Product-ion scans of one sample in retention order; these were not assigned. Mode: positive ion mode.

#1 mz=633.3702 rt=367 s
8 to 33%:
131.0884,143.0896,164.0417,183.0709,274.1143,411.2527,456.3174,504.3145,564.3788
over 33%:
85.0342,122.0325,130.0900,144.1061,563.3784

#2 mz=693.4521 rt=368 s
up to 8%:
623.4304
8 to 33%:
367.2483,622.4218
over 33%:
621.4213

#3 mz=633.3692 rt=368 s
8 to 33%:
105.0765,117.0752,131.0886,145.1065,164.0423,274.1171,411.2549,472.3437,504.3172,564.3840
over 33%:
85.0345,130.0899,144.1056,563.3779

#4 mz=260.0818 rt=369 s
up to 8%:
200.0718,212.0750,217.0596,228.0514,237.1570,246.0563,247.0506
8 to 33%:
175.0492,203.0444,216.0508,228.1477,230.0299,246.1597
over 33%:
245.0541

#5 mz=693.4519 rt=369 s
up to 8%:
131.0753,623.4286
8 to 33%:
622.4241
over 33%:
621.4207

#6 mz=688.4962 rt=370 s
up to 8%:
132.0788,175.1378,176.1388,219.1624,247.1576,305.2001,622.4293,671.4634,688.4863
8 to 33%:
103.0806,117.0954,189.1166,621.4208
over 33%:
131.0750

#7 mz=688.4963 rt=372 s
up to 8%:
117.0956,132.0771,219.1604,233.1793,247.1577,305.1994,363.2424,622.4200,671.4542
8 to 33%:
103.0804,175.1380,189.1162,621.4189
over 33%:
131.0751

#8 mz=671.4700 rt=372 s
up to 8%:
99.0859,104.0841,132.0791,149.1381,175.1361,189.1169,357.2812,536.2390,669.3535,669.4308,669.4867
8 to 33%:
103.0805,117.0967
over 33%:
131.0753

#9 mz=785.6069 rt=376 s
up to 8%:
195.1422,215.1832,243.2141,321.2603,337.2553,339.2711,340.2751,356.2693,359.2879,373.2763,375.2918
8 to 33%:
355.2661,358.2849
over 33%:
357.2817

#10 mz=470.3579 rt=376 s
8 to 33%:
121.1053,133.1050,147.1210,149.1373,151.1166,159.1220,259.2087,361.2386,379.2507,447.2454
over 33%:
85.0343,135.1217,144.1066,277.2187

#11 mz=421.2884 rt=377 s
up to 8%:
133.1060,145.1048,159.1208,405.2384
8 to 33%:
93.0767,109.1063,121.1057,147.1205,149.1371,150.1044,189.1300,203.1502,357.2872
over 33%:
149.1004

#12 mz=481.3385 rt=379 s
up to 8%:
191.1111,308.2855,313.2183,341.2104,398.2792,437.2663,450.2629,463.3203,479.2821
8 to 33%:
149.0999,184.0781,397.2736
over 33%:
306.2826,307.2855

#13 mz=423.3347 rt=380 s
up to 8%:
107.0912,119.0906,121.1049,133.1066,149.1377,157.1043,175.1145,201.1309,201.1680,245.1568
8 to 33%:
150.1036,189.1314,203.1457
over 33%:
149.1003

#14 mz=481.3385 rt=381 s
up to 8%:
189.1304,308.2884,313.2147,341.2155,398.2764,463.3210,464.3207,479.2861
8 to 33%:
149.1003,184.0780,397.2712,437.2653
over 33%:
306.2827,307.2859

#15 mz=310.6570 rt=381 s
8 to 33%:
145.1068,159.1216,202.0200,204.0378,220.0321,222.0493,230.0157,240.0573,267.0400,284.0493
over 33%:
123.0486,238.0427,248.0261,266.0363

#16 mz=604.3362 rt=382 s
up to 8%:
146.0650,165.0945,174.0594,266.0369,355.2664,356.2683,415.2754,421.0750,431.2814
8 to 33%:
192.0700,215.0546,414.2740
over 33%:
214.0510,413.2684

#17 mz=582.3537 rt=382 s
up to 8%:
128.0543,175.0625,199.1523,213.1677,245.1570,337.2556,357.2741
8 to 33%:
147.0681,193.0731,356.2686
over 33%:
146.0648,174.0590,192.0697,355.2659

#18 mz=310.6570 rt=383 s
8 to 33%:
107.0902,123.0494,186.0256,202.0211,204.0373,220.0324,222.0477,230.0182,238.0423,240.0573,267.0402,284.0488
over 33%:
248.0265,266.0372

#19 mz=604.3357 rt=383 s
up to 8%:
146.0646,165.0951,174.0603,192.0692,193.0716,248.0249,266.0374,355.2675,356.2671,431.2760
8 to 33%:
215.0542,414.2727
over 33%:
214.0511,413.2689

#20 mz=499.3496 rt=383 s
up to 8%:
187.0404,195.0090,306.2841,334.2499,337.2799,461.2936,461.7991,479.3129,481.3304
8 to 33%:
333.2426,497.8066
over 33%:
497.3231

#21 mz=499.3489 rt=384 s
up to 8%:
104.1114,147.1202,187.0446,195.0084,334.2457,461.7925,462.2925,479.3109,480.3168,496.3058
8 to 33%:
333.2418,461.2940,497.8040
over 33%:
497.3200

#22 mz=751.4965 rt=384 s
8 to 33%:
131.0756,681.4609
over 33%:
679.4611,680.4643

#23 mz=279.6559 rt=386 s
8 to 33%:
86.1010,136.9355,154.9457,162.9514,166.0679,180.9612,181.0315,198.9710,216.9833,235.0027,240.1031
over 33%:
104.1126,125.0048,184.0771

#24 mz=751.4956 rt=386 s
8 to 33%:
131.0748,681.4706
over 33%:
679.4609,680.4643

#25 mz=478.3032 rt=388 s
up to 8%:
107.0902,121.1063,135.1205,189.1321,263.2401,307.2858
8 to 33%:
104.1116,149.1003,184.0784,306.2820,338.2800,475.2905,475.7924
over 33%:
337.2766

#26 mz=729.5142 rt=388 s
up to 8%:
99.0863,115.0802,132.0772,133.1045,175.1374,184.0757,189.1150,247.1602,251.2025,413.2686,727.4348
8 to 33%:
103.0800,117.0967
over 33%:
131.0750

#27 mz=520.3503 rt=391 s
up to 8%:
86.1020,105.1155,125.0047,185.0806,258.1134,337.2769,502.3314,503.3346
8 to 33%:
104.1122
over 33%:
184.0775

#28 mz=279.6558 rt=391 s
8 to 33%:
86.1014,112.9963,125.0046,131.0067,136.9356,154.9459,162.9511,172.9561,180.9617,198.9712,216.9826,228.9815
over 33%:
104.1120,184.0770

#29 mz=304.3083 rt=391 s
up to 8%:
92.0623,93.0767,106.0688,135.1208,203.0608,214.2440,302.3141
8 to 33%:
213.2446
over 33%:
91.0596,212.2411,304.3042

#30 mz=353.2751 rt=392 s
up to 8%:
145.1007,147.1203,149.1330
8 to 33%:
165.0974,180.0374,197.0457,353.2707
over 33%:
179.0374

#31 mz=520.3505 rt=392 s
up to 8%:
86.1020,105.1152,125.0047,185.0808,258.1133,337.2770,502.3305,503.3343
8 to 33%:
104.1121
over 33%:
184.0775

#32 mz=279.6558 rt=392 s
8 to 33%:
86.1024,112.9959,125.0045,131.0058,136.9358,154.9460,162.9518,172.9559,180.9620,198.9718,216.9832,228.9832
over 33%:
104.1118,184.0774

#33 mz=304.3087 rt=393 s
up to 8%:
95.0910,105.0752,109.1097,133.1050,180.1093,214.2468,254.2848,284.2971
8 to 33%:
92.0628,213.2427
over 33%:
91.0595,212.2409

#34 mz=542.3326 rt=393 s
up to 8%:
105.1144,337.2093,338.2795,473.1970,485.2566,502.3311
8 to 33%:
86.1022,146.9864,184.0780,337.2762,484.2557,542.3245
over 33%:
104.1123,483.2501

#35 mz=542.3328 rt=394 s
up to 8%:
86.1021,337.2077,338.2836,421.1262,473.1990,485.2557,502.3324,539.3156
8 to 33%:
146.9867,184.0771,337.2790,484.2532
over 33%:
104.1124,483.2507

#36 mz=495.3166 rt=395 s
up to 8%:
95.0926,147.1166,258.1190,271.1438,333.2428,336.2138
8 to 33%:
130.0682,188.1480,335.2130,411.2538,493.2925
over 33%:
184.0784,222.1308,495.3107

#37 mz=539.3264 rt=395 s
up to 8%:
86.1004,473.1997,483.1796,502.3290,504.3476,507.5028,537.3004,539.3292
8 to 33%:
146.9858,184.0776,337.2749,484.2532
over 33%:
104.1122,483.2489

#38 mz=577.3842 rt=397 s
up to 8%:
203.1467,253.1978,258.1974
8 to 33%:
97.0702,109.0699,159.0333,257.1931,271.2087,365.3223,384.3369,401.3450,402.3483
over 33%:
141.0227,383.3336

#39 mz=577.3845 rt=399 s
up to 8%:
149.1009,203.1478,253.1987
8 to 33%:
97.0695,109.0697,159.0328,257.1925,271.2082,365.3228,384.3364,401.3419,402.3495
over 33%:
141.0228,383.3336

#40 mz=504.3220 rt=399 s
up to 8%:
103.0805
8 to 33%:
104.1144,135.1202,181.0859,184.0797,201.0993,223.1298,230.1210,469.3032,502.3531
over 33%:
131.0748,468.3000,468.7997,501.3572

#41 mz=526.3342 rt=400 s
up to 8%:
103.0802,104.1142,149.1026,174.0968,288.1580,317.1815
8 to 33%:
131.0738,165.0954,184.0806,201.1005,230.1169,491.3206
over 33%:
490.3135,490.8143

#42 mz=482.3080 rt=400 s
8 to 33%:
133.1089,150.1026,175.1178,189.1277,230.1186,397.2724,479.2821,479.3067,480.2815
over 33%:
131.0759,149.1005,308.2964,446.2878,446.7896

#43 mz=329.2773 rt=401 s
8 to 33%:
93.0741,119.0907,147.1212,155.1108,161.1366,279.2352
over 33%:
81.0754,95.0908,107.0908,109.1058,121.1056,133.1060,135.1210,261.2253

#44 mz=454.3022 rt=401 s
up to 8%:
145.1039,149.1015,161.1355
8 to 33%:
109.1054,143.1129,149.1374,159.1207,173.1364,185.1363,187.1519,282.2836,437.3403
over 33%:
313.2761,314.2791

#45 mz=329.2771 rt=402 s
8 to 33%:
123.1212,133.1050,149.1376,173.1328,279.2355
over 33%:
81.0757,93.0751,95.0912,107.0907,109.1061,121.1062,135.1222,147.1214,261.2237

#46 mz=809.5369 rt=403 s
8 to 33%:
351.2530
over 33%:
131.0749,483.3100,737.5034,738.5054

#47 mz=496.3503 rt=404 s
up to 8%:
86.1022,105.1150,125.0046,185.0809,258.1141,313.2772,314.2795,478.3315,479.3351
8 to 33%:
104.1122
over 33%:
184.0777

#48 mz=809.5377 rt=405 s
8 to 33%:
351.2541,481.3236,483.3089,518.3257
over 33%:
131.0744,737.5027,738.5082

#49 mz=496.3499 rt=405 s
up to 8%:
86.1019,105.1157,125.0047,185.0807,258.1130,313.2772,314.2813,478.3321,479.3371
8 to 33%:
104.1122
over 33%:
184.0775

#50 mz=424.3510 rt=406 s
8 to 33%:
95.0907,105.0748,133.1050,144.1061,151.0800,163.1156,175.1166,184.0779,189.1299,191.1093,353.2003
over 33%:
85.0343,149.1007,335.1935

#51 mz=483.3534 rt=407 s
up to 8%:
133.1049,135.1228,147.1193,149.0950,151.0795,184.0753,308.2961,309.2995,313.2757,334.2441,339.2952,463.2896
8 to 33%:
481.3309
over 33%:
483.3466

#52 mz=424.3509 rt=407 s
8 to 33%:
107.0900,123.1236,133.1070,144.1078,147.1195,151.0779,161.1350,175.1140,257.1951,335.1920,353.2038
over 33%:
85.0348,149.1004,189.1316

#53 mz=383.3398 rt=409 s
8 to 33%:
149.1361,253.1994
over 33%:
95.0913,105.0749,107.0906,109.1068,133.1053,135.1223,145.1065,147.1217,157.1059,159.1211,161.1373,365.3238

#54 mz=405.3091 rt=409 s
8 to 33%:
147.1214,149.1365,159.1207,199.1520,201.1682,213.1664,215.1832,310.2639,337.2547,356.2693,369.2810
over 33%:
145.1054,309.2606,355.2654

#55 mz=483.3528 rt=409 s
up to 8%:
107.0898,151.0816,165.0925,308.3000,309.3029,333.2459,339.2925,340.2941,427.2866,463.2953,480.2721,481.2999
8 to 33%:
481.3318
over 33%:
483.3460

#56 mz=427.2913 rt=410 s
up to 8%:
85.0333,121.1059,123.1221,135.1207,147.1209,161.1370,201.1341,203.1476,424.3448
8 to 33%:
150.1038,175.1162,425.3410
over 33%:
149.1002,189.1315

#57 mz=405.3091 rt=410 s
8 to 33%:
147.1211,149.1372,159.1203,199.1519,201.1679,213.1685,215.1835,227.1824,310.2645,337.2557,369.2817
over 33%:
145.1063,309.2612,355.2662

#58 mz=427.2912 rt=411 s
up to 8%:
85.0328,105.0741,109.1074,175.1532,190.1368,337.2120,355.2168
8 to 33%:
135.1213,150.1053,175.1149,203.1465,425.3422
over 33%:
149.1012,189.1302

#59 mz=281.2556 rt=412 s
8 to 33%:
91.0585,161.1366
over 33%:
81.0759,83.0907,93.0754,95.0908,97.1070,105.0744,107.0905,109.1065,121.1062,133.1061,135.1214,147.1213

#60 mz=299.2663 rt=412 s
8 to 33%:
83.0917,119.0905,161.1369
over 33%:
81.0755,93.0755,95.0909,97.1067,107.0909,109.1060,121.1060,133.1060,135.1213,147.1206,149.1373

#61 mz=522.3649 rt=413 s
up to 8%:
86.1017,105.1161,125.0045,185.0808,258.1144,339.2916,504.3468,505.3492
8 to 33%:
104.1122,522.3578
over 33%:
184.0776

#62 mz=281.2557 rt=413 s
8 to 33%:
91.0599,105.0753,135.1214
over 33%:
81.0758,83.0918,93.0754,95.0906,97.1066,109.1059,119.0901,121.1061,133.1050,147.1217,184.0786

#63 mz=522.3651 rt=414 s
up to 8%:
86.1022,105.1159,125.0047,131.0753,185.0808,186.0826,258.1143,339.2937,340.2929,504.3475,505.3513
8 to 33%:
104.1121,522.3577
over 33%:
184.0777

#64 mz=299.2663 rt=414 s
8 to 33%:
97.1059,105.0744,161.1373
over 33%:
81.0758,83.0917,93.0751,95.0908,107.0916,109.1062,119.0905,121.1061,133.1058,135.1217,147.1205

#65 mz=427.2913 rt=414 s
8 to 33%:
104.1130,147.1207,151.0784,165.0947,184.0781,189.1315,191.1109,337.2082,338.2166,356.2236,364.2883
over 33%:
149.1012,355.2200,425.2710

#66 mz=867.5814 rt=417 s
over 33%:
131.0748,795.5446,796.5486

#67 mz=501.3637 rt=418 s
up to 8%:
104.1126,131.0760,177.0966,191.1080,321.2787,350.2428,415.3188,443.2545,445.2655,477.2676,499.2648
8 to 33%:
498.3252,498.3644
over 33%:
499.3768

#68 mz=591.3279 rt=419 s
up to 8%:
124.0801,181.1097,273.1632,299.1421,304.1758,467.2386
8 to 33%:
302.1609,303.1728,466.2351
over 33%:
180.1062,301.1576

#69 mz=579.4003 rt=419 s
8 to 33%:
135.1222,147.1212,159.0338,161.1375,187.1522,241.1992,255.2142,259.2083,368.3423,386.3537,577.3597
over 33%:
141.0229,367.3389,385.3495

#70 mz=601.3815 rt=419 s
up to 8%:
163.0041,181.0147,200.0307,369.3511,427.3481,467.3492,539.2751
8 to 33%:
165.0953,426.3434,599.3727,599.8723
over 33%:
199.0256,217.0350,425.3423

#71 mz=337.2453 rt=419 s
up to 8%:
137.0645,149.0644,229.1341,240.0572,254.0697,258.0655,277.2228,289.1555,302.1689,303.1019
8 to 33%:
180.1068,301.1581,305.2091
over 33%:
123.0487

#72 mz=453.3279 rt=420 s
up to 8%:
93.0764,159.1223,173.1369,289.2156,450.3590
8 to 33%:
135.1223,165.0956,191.1090,198.1305,230.1202,361.2738,451.2725
over 33%:
115.0418,137.0638

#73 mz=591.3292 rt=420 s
up to 8%:
124.0800,181.1089,273.1638,299.1408,304.1768,467.2361
8 to 33%:
302.1600,303.1725,466.2350
over 33%:
180.1060,301.1577

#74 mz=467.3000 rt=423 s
up to 8%:
149.0964,155.0177,163.1160,293.3024,301.1535,310.3113,315.2332,389.2172,464.2330
8 to 33%:
189.1314,292.3014,465.2981
over 33%:
467.2937

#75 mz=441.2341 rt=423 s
8 to 33%:
95.0898,107.0914,121.1059,123.1206,133.1054,147.1204,166.0908,203.1110,203.1441,439.3315
over 33%:
144.0862,149.0993,165.0955,189.1313

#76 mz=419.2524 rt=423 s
8 to 33%:
81.0757,95.0916,107.0903,109.1069,123.1208,154.0670,181.0900,182.0610,195.1036,198.0890,219.1042,231.1052,235.0993
over 33%:
197.0847

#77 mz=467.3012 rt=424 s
up to 8%:
159.1210,226.1429,293.3108,447.2568
8 to 33%:
149.1010,465.2973
over 33%:
467.2966

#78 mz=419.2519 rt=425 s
8 to 33%:
95.0909,107.0913,109.1069,121.1056,135.1218,147.1222,151.0791,181.0900,198.0875,231.1062,235.1008,237.1156,399.3278
over 33%:
197.0848

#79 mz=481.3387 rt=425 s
8 to 33%:
104.1105,109.1053,149.1004,177.0945,184.0785,203.1106,205.1249,224.0945,231.1392,318.2519,331.2265,479.2830
over 33%:
165.0958,317.2493

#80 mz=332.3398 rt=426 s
up to 8%:
92.0635,240.2222,314.0844
8 to 33%:
241.2731
over 33%:
91.0599,240.2716

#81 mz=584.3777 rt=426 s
up to 8%:
103.0795,189.1169,201.0997,259.1459,288.1606,403.2328,549.8663
8 to 33%:
117.0960,230.1219,299.1376,549.3580
over 33%:
131.0745,548.3564,548.8589

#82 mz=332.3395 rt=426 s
up to 8%:
107.0894,124.0900,147.1193
8 to 33%:
92.0639,241.2761
over 33%:
91.0596,240.2727

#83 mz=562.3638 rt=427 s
up to 8%:
201.0988,353.2498,559.3228,560.3379
8 to 33%:
103.0806,117.0969,175.1385,230.1201,259.1409,327.1821,527.3453
over 33%:
131.0751,526.3444,526.8450

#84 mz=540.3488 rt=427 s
up to 8%:
103.0815,132.0819,132.1051,181.0831,259.1363,504.2492,505.8360,538.3279
8 to 33%:
201.0995,230.1191,505.3335
over 33%:
131.0749,504.3299,504.8323

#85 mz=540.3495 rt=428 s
up to 8%:
115.0820,132.1089,233.1771,327.1895,505.8320,524.1126
8 to 33%:
117.0965,201.1005,230.1222,259.1413,505.3314
over 33%:
131.0751,504.3326,504.8284

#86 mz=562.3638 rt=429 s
8 to 33%:
87.0505,175.1388,230.1232,233.1791,259.1425,429.2857,527.3353,533.3492,560.3295,560.3810
over 33%:
117.0952,131.0753,526.3438,526.8432

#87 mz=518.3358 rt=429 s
up to 8%:
103.0800,117.0972,175.1357,194.1132,201.1021,483.3194
8 to 33%:
131.0735,184.0759,491.3048,515.3241,515.3739,516.3254
over 33%:
482.3172,482.8162

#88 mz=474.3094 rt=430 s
up to 8%:
109.1065,131.0737,133.1053,151.0785,230.1201,259.1412
8 to 33%:
139.0298,165.0943,194.1089,201.0992,439.2953,451.2730
over 33%:
438.2909,438.7938

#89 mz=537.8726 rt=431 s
8 to 33%:
233.1866,303.1449,361.1839,421.2719,511.8425,535.3149,536.3696
over 33%:
117.0962,131.0753,175.1350,184.0760,504.3244,504.8330,511.3320

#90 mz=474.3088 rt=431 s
up to 8%:
121.1058,135.1209,174.0942,181.0855,194.1132,223.1315,259.1380
8 to 33%:
131.0750,165.0945,201.1006,230.1186,439.2886
over 33%:
438.2906,438.7919

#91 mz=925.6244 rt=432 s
up to 8%:
131.0756,677.9771,789.9916,924.0143
8 to 33%:
923.0124
over 33%:
922.0095

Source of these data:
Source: Mus musculus
Acquired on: impact
Preparation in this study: Frozen fecal pellets extracted with 50% methanol; reverse-phase C18 LC-MS on a Bruker maXis Impact QTOF, ESI positive mode.
Method: LC-MS C18 positive ESI, maXis Impact
Treatment: uninfected control
Material: feces
Extract: 50% methanol
Time: day 49 post-infection
Infection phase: post
Latitude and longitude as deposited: 32.84 N, 117.26 W
Health: healthy
